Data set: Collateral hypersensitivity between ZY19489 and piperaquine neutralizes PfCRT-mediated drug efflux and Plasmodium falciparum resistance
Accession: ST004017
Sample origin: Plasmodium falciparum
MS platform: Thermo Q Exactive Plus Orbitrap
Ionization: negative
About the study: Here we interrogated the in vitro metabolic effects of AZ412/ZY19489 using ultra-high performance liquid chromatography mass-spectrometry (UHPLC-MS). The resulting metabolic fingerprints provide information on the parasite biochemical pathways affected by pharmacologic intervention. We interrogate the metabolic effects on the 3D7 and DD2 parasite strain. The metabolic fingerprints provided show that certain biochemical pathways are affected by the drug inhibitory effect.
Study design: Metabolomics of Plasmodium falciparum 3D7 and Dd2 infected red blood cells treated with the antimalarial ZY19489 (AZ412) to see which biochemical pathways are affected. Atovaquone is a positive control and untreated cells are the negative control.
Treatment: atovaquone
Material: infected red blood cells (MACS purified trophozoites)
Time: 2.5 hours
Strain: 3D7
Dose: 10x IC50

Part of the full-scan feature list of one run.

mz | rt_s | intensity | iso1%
398.256 | 1224 | 2.0e5 | -
307.160 | 1224 | 1.8e5 | -
416.303 | 1224 | 1.6e5 | -
432.386 | 1224 | 1.3e5 | -
370.273 | 1224 | 1.2e5 | -
410.304 | 1224 | 1.0e5 | -
454.356 | 1224 | 8.1e4 | -
387.324 | 1224 | 6.3e4 | -
667.283 | 1224 | 6.2e4 | -
384.288 | 1224 | 5.8e4 | -
544.471 | 1224 | 5.7e4 | -
346.261 | 1225 | 3.8e5 | 22
354.286 | 1225 | 1.9e5 | -
385.345 | 1225 | 1.8e5 | -
323.272 | 1225 | 8.8e4 | -
291.180 | 1225 | 8.4e4 | -
400.272 | 1225 | 8.1e4 | -
436.320 | 1225 | 6.2e4 | -
428.267 | 1225 | 5.9e4 | -
398.276 | 1226 | 1.0e5 | -
486.429 | 1226 | 7.8e4 | -
413.376 | 1226 | 7.5e4 | -
539.445 | 1226 | 5.3e4 | -
262.182 | 1226 | 4.2e5 | 18
320.224 | 1226 | 3.9e5 | 19
392.246 | 1226 | 3.3e5 | 26
466.367 | 1226 | 2.9e5 | 28
457.330 | 1226 | 1.9e5 | 26
408.260 | 1226 | 1.9e5 | -
336.304 | 1226 | 1.3e5 | -
460.291 | 1226 | 7.8e4 | -
304.193 | 1226 | 5.9e4 | -
479.314 | 1227 | 4.6e5 | 26
333.233 | 1227 | 1.4e5 | -
417.299 | 1227 | 1.1e5 | -
297.256 | 1227 | 1.1e5 | -
445.322 | 1227 | 1.0e5 | -
407.264 | 1227 | 8.9e4 | -
279.245 | 1227 | 6.6e4 | -
566.419 | 1227 | 5.5e4 | -
452.304 | 1227 | 5.5e4 | -
375.244 | 1227 | 2.6e5 | -
411.324 | 1227 | 1.8e5 | -
554.492 | 1227 | 1.5e5 | 36
420.278 | 1227 | 1.3e5 | -
315.255 | 1227 | 9.9e4 | -
386.276 | 1227 | 7.7e4 | -
556.471 | 1227 | 6.0e4 | -
422.341 | 1227 | 5.4e4 | -
297.154 | 1228 | 4.8e5 | 15
465.299 | 1228 | 4.1e5 | 28
364.262 | 1228 | 8.4e4 | -
441.291 | 1228 | 7.3e4 | -
381.314 | 1228 | 6.8e4 | -
482.314 | 1228 | 5.7e4 | -
298.240 | 1229 | 1.9e5 | -
508.414 | 1229 | 8.3e4 | -
257.213 | 1229 | 5.5e4 | -
437.340 | 1229 | 3.0e5 | 27
300.239 | 1229 | 5.3e4 | -
405.315 | 1230 | 3.1e5 | 18
554.529 | 1230 | 2.5e5 | 35
335.212 | 1230 | 2.5e5 | -
491.351 | 1230 | 1.5e5 | -
384.277 | 1230 | 1.5e5 | -
374.235 | 1230 | 1.4e5 | -
449.340 | 1230 | 1.2e5 | -
333.228 | 1230 | 9.7e4 | -
337.210 | 1230 | 7.2e4 | -
397.281 | 1230 | 7.2e4 | -
410.377 | 1230 | 7.1e4 | -
352.215 | 1230 | 5.7e4 | -
301.251 | 1230 | 5.3e4 | -
440.259 | 1230 | 1.6e5 | 34
494.398 | 1230 | 1.5e5 | 33
414.335 | 1230 | 1.1e5 | -
404.319 | 1230 | 6.0e4 | -
321.220 | 1230 | 5.8e4 | -
372.233 | 1230 | 5.6e4 | -
404.282 | 1231 | 3.8e5 | 25
463.302 | 1231 | 3.0e5 | -
462.306 | 1231 | 1.7e5 | -
254.177 | 1231 | 9.3e4 | -
465.307 | 1231 | 5.4e4 | -
368.246 | 1231 | 3.9e5 | 23
254.250 | 1231 | 2.5e5 | -
452.388 | 1231 | 2.3e5 | 26
441.372 | 1231 | 2.1e5 | 24
362.235 | 1231 | 1.7e5 | -
410.366 | 1231 | 8.3e4 | -
523.377 | 1232 | 5.2e5 | 30
419.294 | 1232 | 4.1e5 | -
313.182 | 1232 | 3.4e5 | 21
423.288 | 1232 | 2.3e5 | 31
326.199 | 1232 | 2.1e5 | -
378.230 | 1232 | 1.8e5 | -
537.393 | 1232 | 1.3e5 | -
316.170 | 1232 | 9.0e4 | -
375.280 | 1232 | 6.4e4 | -
442.294 | 1232 | 6.1e4 | -
348.267 | 1232 | 5.7e4 | -
407.293 | 1233 | 3.2e5 | 26
467.314 | 1233 | 1.4e5 | -
531.365 | 1233 | 9.1e4 | -
295.240 | 1233 | 6.2e4 | -
408.241 | 1233 | 5.4e4 | -
485.398 | 1233 | 5.2e4 | -
371.329 | 1233 | 2.7e5 | 23
433.309 | 1233 | 2.4e5 | 28
373.264 | 1233 | 1.5e5 | -
475.320 | 1233 | 1.0e5 | -
507.346 | 1233 | 8.5e4 | -
362.272 | 1233 | 8.2e4 | -
483.382 | 1233 | 7.5e4 | -
279.234 | 1233 | 6.2e4 | -
446.276 | 1234 | 4.7e5 | 17
401.260 | 1234 | 1.3e5 | -
437.377 | 1234 | 1.0e5 | -
433.346 | 1234 | 6.2e4 | -
315.267 | 1234 | 5.2e4 | -
414.299 | 1234 | 5.2e5 | 21
445.279 | 1234 | 2.2e5 | -
398.293 | 1234 | 2.1e5 | -
305.177 | 1234 | 1.5e5 | -
372.241 | 1234 | 1.4e5 | -
536.409 | 1234 | 1.1e5 | -
486.394 | 1234 | 9.3e4 | -
485.385 | 1234 | 8.6e4 | -
299.224 | 1234 | 7.7e4 | -
426.288 | 1234 | 7.2e4 | -
320.201 | 1234 | 5.7e4 | -
394.281 | 1234 | 5.6e4 | -
389.283 | 1235 | 1.9e5 | 37
493.330 | 1235 | 1.3e5 | -
285.228 | 1235 | 7.2e4 | -
433.275 | 1235 | 5.6e4 | -
366.267 | 1236 | 2.0e5 | 23
439.275 | 1236 | 1.3e5 | -
429.327 | 1236 | 9.7e4 | -
399.361 | 1236 | 9.6e4 | -
403.275 | 1236 | 8.8e4 | -
477.372 | 1236 | 8.3e4 | -
835.538 | 1236 | 7.8e4 | -
489.335 | 1236 | 7.8e4 | -
447.309 | 1236 | 7.4e4 | -
535.377 | 1236 | 7.3e4 | -
339.303 | 1236 | 7.0e4 | -
540.476 | 1236 | 6.0e4 | -
540.404 | 1236 | 5.6e4 | -
410.304 | 1236 | 5.4e4 | -
460.309 | 1236 | 5.2e4 | -
399.305 | 1236 | 4.2e5 | 37
443.313 | 1236 | 2.2e5 | -
447.325 | 1236 | 1.2e5 | 41
468.346 | 1236 | 8.1e4 | -
676.166 | 1236 | 7.1e4 | -
472.414 | 1236 | 5.7e4 | -
263.166 | 1236 | 5.5e4 | -
439.356 | 1237 | 2.1e5 | 25
429.371 | 1237 | 1.8e5 | 26
442.316 | 1237 | 8.1e4 | -
271.229 | 1237 | 4.7e5 | 19
482.406 | 1237 | 2.1e5 | -
524.445 | 1237 | 7.0e4 | -
344.225 | 1237 | 6.0e4 | -
477.335 | 1238 | 3.2e5 | 31
473.220 | 1238 | 3.1e5 | 27
353.319 | 1238 | 2.9e5 | 22
322.240 | 1238 | 2.7e5 | -
256.193 | 1238 | 2.5e5 | -
433.249 | 1238 | 1.1e5 | -
403.239 | 1238 | 9.5e4 | -
402.288 | 1238 | 8.8e4 | -
455.270 | 1238 | 7.8e4 | -
533.434 | 1238 | 7.6e4 | -
547.360 | 1238 | 6.5e4 | -
495.310 | 1238 | 5.2e4 | -
390.340 | 1238 | 1.1e5 | -
454.331 | 1238 | 9.7e4 | -
363.303 | 1238 | 7.1e4 | -
420.361 | 1239 | 1.7e5 | 27
461.325 | 1239 | 6.4e4 | -
452.304 | 1240 | 9.4e4 | -
332.261 | 1240 | 8.7e4 | -
556.435 | 1240 | 7.9e4 | -
428.259 | 1240 | 7.8e4 | -
261.198 | 1240 | 8.1e4 | -
487.358 | 1240 | 7.4e4 | -
561.448 | 1240 | 7.0e4 | -
690.181 | 1240 | 5.2e4 | -
309.175 | 1241 | 3.6e5 | 16
498.430 | 1241 | 3.4e5 | 28
440.315 | 1241 | 1.9e5 | -
410.341 | 1241 | 6.8e4 | -
388.287 | 1241 | 5.3e4 | -
464.351 | 1241 | 5.2e4 | -
447.363 | 1241 | 1.5e5 | -
493.367 | 1241 | 1.3e5 | -
333.256 | 1241 | 9.5e4 | -
350.319 | 1241 | 5.9e4 | -
460.370 | 1241 | 5.6e4 | -
348.256 | 1242 | 3.6e5 | 19
297.245 | 1242 | 1.1e5 | -
470.398 | 1242 | 6.5e4 | -
285.219 | 1242 | 5.9e4 | -
476.387 | 1242 | 5.4e4 | -
449.304 | 1243 | 4.7e5 | 25
328.251 | 1243 | 3.5e5 | 20
252.161 | 1243 | 2.4e5 | -
329.282 | 1243 | 6.2e4 | -
283.219 | 1243 | 6.2e4 | -
391.275 | 1243 | 3.2e5 | 18
531.457 | 1243 | 1.8e5 | 31
467.387 | 1243 | 1.5e5 | 28
375.250 | 1243 | 9.4e4 | -
485.281 | 1243 | 9.4e4 | -
418.293 | 1243 | 6.1e4 | -
554.419 | 1243 | 5.5e4 | -
545.344 | 1243 | 5.5e4 | -
279.165 | 1244 | 4.3e5 | 16
464.304 | 1244 | 3.3e5 | 27
450.288 | 1244 | 1.3e5 | -
331.242 | 1244 | 1.1e5 | -
440.259 | 1244 | 8.7e4 | -
309.256 | 1244 | 7.2e4 | -
384.289 | 1244 | 6.4e4 | -
473.325 | 1244 | 6.3e4 | -
442.331 | 1244 | 5.6e4 | -
306.245 | 1244 | 5.4e4 | -
463.303 | 1244 | 5.3e4 | -
415.356 | 1244 | 3.6e5 | 24
264.198 | 1244 | 3.2e5 | 19
354.314 | 1244 | 1.3e5 | -
390.291 | 1244 | 1.1e5 | -
362.248 | 1244 | 8.6e4 | -
390.249 | 1244 | 8.5e4 | -
400.320 | 1244 | 7.2e4 | -
272.224 | 1244 | 6.5e4 | -
389.253 | 1244 | 5.8e4 | -
555.532 | 1244 | 5.4e4 | -
496.414 | 1244 | 5.2e4 | -
372.277 | 1245 | 1.3e5 | -
496.341 | 1245 | 6.3e4 | -
417.335 | 1245 | 5.9e4 | -
430.283 | 1245 | 2.3e5 | 27
377.268 | 1245 | 7.5e4 | -
420.325 | 1245 | 6.0e4 | -
373.272 | 1246 | 4.4e5 | 20
361.264 | 1246 | 3.4e5 | 20
325.287 | 1246 | 2.6e5 | 19
547.360 | 1246 | 2.6e5 | 25
414.288 | 1246 | 1.7e5 | -
390.267 | 1246 | 1.6e5 | -
546.364 | 1246 | 1.4e5 | -
267.234 | 1246 | 1.1e5 | -
509.434 | 1246 | 8.7e4 | -
401.282 | 1246 | 7.3e4 | -
451.392 | 1246 | 6.6e4 | -
449.188 | 1246 | 6.2e4 | -
408.325 | 1246 | 5.3e4 | -
432.386 | 1247 | 1.5e5 | -
341.282 | 1247 | 1.2e5 | -
307.240 | 1247 | 8.6e4 | -
317.214 | 1247 | 5.7e4 | -
386.306 | 1247 | 5.6e4 | -
461.317 | 1247 | 8.4e4 | -
372.256 | 1247 | 7.0e4 | -
533.362 | 1247 | 6.0e4 | -
357.241 | 1248 | 3.6e5 | 17
480.455 | 1248 | 1.5e5 | -
387.250 | 1248 | 1.2e5 | -
360.277 | 1248 | 6.7e4 | -
434.293 | 1248 | 6.5e4 | -
388.252 | 1248 | 5.8e4 | -
386.253 | 1248 | 5.6e4 | -
439.283 | 1248 | 1.8e5 | 24
420.296 | 1248 | 9.8e4 | -
361.272 | 1248 | 8.0e4 | -
410.366 | 1248 | 6.4e4 | -
287.235 | 1248 | 5.7e4 | -
379.262 | 1249 | 2.1e5 | 22
398.312 | 1249 | 1.5e5 | -
263.214 | 1249 | 5.7e4 | -
353.202 | 1250 | 2.1e5 | -
364.234 | 1250 | 1.2e5 | -
431.306 | 1250 | 7.3e4 | -
363.238 | 1250 | 6.7e4 | -
305.196 | 1250 | 5.4e4 | -
258.208 | 1250 | 4.4e5 | 17
383.293 | 1250 | 3.4e5 | 26
407.270 | 1250 | 2.6e5 | -
451.356 | 1250 | 2.5e5 | 28
432.315 | 1250 | 2.4e5 | -
466.367 | 1250 | 2.1e5 | 30
309.220 | 1250 | 1.7e5 | -
411.361 | 1250 | 1.6e5 | -
379.298 | 1250 | 1.6e5 | -
467.281 | 1250 | 1.5e5 | -
447.309 | 1250 | 1.4e5 | -
293.188 | 1250 | 1.4e5 | -
486.393 | 1250 | 1.3e5 | -
470.362 | 1250 | 1.1e5 | -
373.264 | 1250 | 1.0e5 | -
251.250 | 1250 | 8.9e4 | -
582.524 | 1250 | 6.9e4 | -
350.283 | 1250 | 6.9e4 | -
743.594 | 1250 | 6.9e4 | -
285.256 | 1250 | 6.3e4 | -
269.261 | 1250 | 5.4e4 | -
531.346 | 1250 | 5.2e4 | -
439.320 | 1251 | 5.2e5 | 29
421.382 | 1251 | 2.9e5 | 24
430.330 | 1251 | 2.5e5 | 21
428.351 | 1251 | 8.3e4 | -
505.310 | 1251 | 7.9e4 | -
409.267 | 1251 | 7.7e4 | -
491.334 | 1251 | 7.1e4 | -
475.326 | 1251 | 6.7e4 | -
475.356 | 1251 | 6.4e4 | -
549.316 | 1251 | 5.9e4 | -
504.314 | 1251 | 5.8e4 | -
459.301 | 1251 | 9.4e4 | -
440.265 | 1251 | 6.5e4 | -
485.281 | 1252 | 1.7e5 | -
283.229 | 1252 | 9.8e4 | -
440.259 | 1252 | 9.6e4 | -
447.338 | 1252 | 7.0e4 | -
425.377 | 1252 | 5.3e4 | -
354.267 | 1253 | 5.0e5 | 22
413.377 | 1253 | 4.6e5 | 26
455.351 | 1253 | 3.5e5 | 26
269.213 | 1253 | 2.3e5 | -
403.298 | 1253 | 2.2e5 | 26
380.282 | 1253 | 1.8e5 | -
419.274 | 1253 | 1.1e5 | -
414.316 | 1253 | 1.1e5 | -
479.351 | 1253 | 9.4e4 | -
486.284 | 1253 | 9.1e4 | -
498.393 | 1253 | 7.3e4 | -
465.307 | 1253 | 6.7e4 | -
290.225 | 1253 | 6.7e4 | -
487.278 | 1253 | 6.3e4 | -
508.414 | 1253 | 6.2e4 | -
519.401 | 1253 | 5.6e4 | -
377.327 | 1253 | 5.3e4 | -
374.235 | 1253 | 5.2e4 | -
435.325 | 1253 | 1.1e5 | -
319.229 | 1253 | 1.0e5 | -
448.308 | 1253 | 7.3e4 | -
568.508 | 1253 | 7.2e4 | -
418.276 | 1253 | 7.1e4 | -
460.292 | 1253 | 6.6e4 | -
403.275 | 1253 | 6.4e4 | -
320.261 | 1253 | 6.1e4 | -
475.264 | 1254 | 2.4e5 | 29
473.398 | 1254 | 1.8e5 | 28
554.529 | 1254 | 1.6e5 | 33
452.304 | 1254 | 7.5e4 | -
388.257 | 1254 | 6.2e4 | -
389.253 | 1254 | 4.5e5 | 15
346.242 | 1254 | 3.6e5 | 16
382.298 | 1254 | 1.4e5 | -
366.228 | 1254 | 8.0e4 | -
380.213 | 1254 | 7.1e4 | -
521.362 | 1254 | 6.4e4 | -
345.248 | 1254 | 5.8e4 | -
481.330 | 1255 | 3.3e5 | 25
334.288 | 1255 | 1.7e5 | -
469.403 | 1255 | 1.3e5 | -
397.228 | 1255 | 1.2e5 | -
360.220 | 1255 | 1.1e5 | -
276.198 | 1255 | 9.9e4 | -
255.198 | 1255 | 6.8e4 | -
519.346 | 1255 | 6.3e4 | -
792.580 | 1255 | 6.0e4 | -
407.330 | 1255 | 3.9e5 | 27
324.256 | 1255 | 1.8e5 | -
456.346 | 1255 | 1.1e5 | -
658.594 | 1255 | 1.0e5 | 50
373.309 | 1255 | 7.0e4 | -
457.286 | 1255 | 6.9e4 | -
312.256 | 1255 | 6.6e4 | -
653.525 | 1255 | 5.9e4 | -
414.299 | 1256 | 3.1e5 | 16
445.309 | 1256 | 2.1e5 | 23
404.270 | 1256 | 2.1e5 | -
561.448 | 1256 | 1.3e5 | 29
516.445 | 1256 | 1.2e5 | -
390.340 | 1256 | 1.1e5 | -
443.306 | 1256 | 1.1e5 | -
510.429 | 1256 | 1.1e5 | -
551.411 | 1256 | 9.2e4 | -
406.267 | 1256 | 6.9e4 | -
272.167 | 1256 | 6.9e4 | -
402.267 | 1256 | 6.6e4 | -
391.335 | 1256 | 6.2e4 | -
367.298 | 1257 | 5.0e5 | 25
469.330 | 1257 | 2.2e5 | 28
313.240 | 1257 | 1.6e5 | -
433.358 | 1257 | 8.5e4 | -
